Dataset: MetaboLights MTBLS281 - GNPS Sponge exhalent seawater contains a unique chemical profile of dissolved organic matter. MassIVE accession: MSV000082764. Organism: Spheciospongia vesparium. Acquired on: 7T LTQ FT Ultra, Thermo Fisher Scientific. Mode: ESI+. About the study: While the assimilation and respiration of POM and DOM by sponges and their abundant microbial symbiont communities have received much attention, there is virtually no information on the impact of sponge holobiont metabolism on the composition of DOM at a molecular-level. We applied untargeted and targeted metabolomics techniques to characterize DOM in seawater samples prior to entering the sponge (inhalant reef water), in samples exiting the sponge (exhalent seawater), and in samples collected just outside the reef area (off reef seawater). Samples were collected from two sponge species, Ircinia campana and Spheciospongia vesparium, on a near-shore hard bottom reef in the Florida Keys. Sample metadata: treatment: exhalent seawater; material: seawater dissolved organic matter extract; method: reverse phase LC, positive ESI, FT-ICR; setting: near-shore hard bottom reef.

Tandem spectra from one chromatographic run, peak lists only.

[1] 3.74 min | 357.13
295.1526	5
296.1425	5
311.0851	13
312.0722	5
313.1730	6
321.0424	11
338.1413	25
339.1057	100
340.0447	23

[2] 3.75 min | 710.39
603.9601	15
639.3257	15
656.0984	11
666.2585	39
673.9633	40
674.9266	35
687.7906	16
691.6029	49
692.2141	100
693.0906	71

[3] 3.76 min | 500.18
438.1342	7
446.1803	5
446.9532	6
454.0938	8
456.1017	17
463.9002	11
464.4209	17
465.0944	19
482.1140	100
483.0840	54

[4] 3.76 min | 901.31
474.2331	17
509.3150	17
589.1359	15
633.2102	21
781.0030	19
812.2841	19
815.7354	26
857.3218	14
882.8293	100
883.3683	50

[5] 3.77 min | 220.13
160.0060	8
161.1135	11
174.0443	19
176.0923	22
177.0132	12
177.9882	17
192.0154	20
202.0233	100
202.9275	23
211.1631	8

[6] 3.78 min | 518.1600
241.1099	9
259.0748	65
388.0941	22
464.9772	8
472.0996	15
474.1384	9
482.0328	14
482.9196	19
500.0620	100
500.9967	35

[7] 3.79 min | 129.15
82.8826	100
83.9931	66
85.9869	23
86.9864	38
87.9924	21
96.8759	21
100.8747	19
102.0507	11
110.8660	99
111.9052	67

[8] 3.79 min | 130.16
71.9013	6
73.8895	100
84.9559	7
86.9760	7
87.9347	33
102.0125	15
103.0731	4
111.9746	23
112.9699	49

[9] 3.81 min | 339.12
277.0903	7
278.9555	4
293.1328	9
294.0952	6
295.1866	11
303.1024	10
320.1441	5
321.0691	100
321.9954	20

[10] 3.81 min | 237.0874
119.9049	27
163.9770	82
174.9067	7
177.1071	11
191.0153	34
192.1082	5
192.9756	11
209.0728	14
219.0190	100
220.0463	25

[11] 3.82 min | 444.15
382.1905	6
391.0380	7
398.0354	13
399.1381	11
400.2585	10
408.1705	18
408.9986	16
425.0543	20
426.0955	100
427.0792	53

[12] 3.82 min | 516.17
453.0892	8
454.1128	8
469.8904	9
470.9781	7
472.1813	29
480.0497	31
481.0604	40
497.2204	15
498.1098	100
499.0099	42
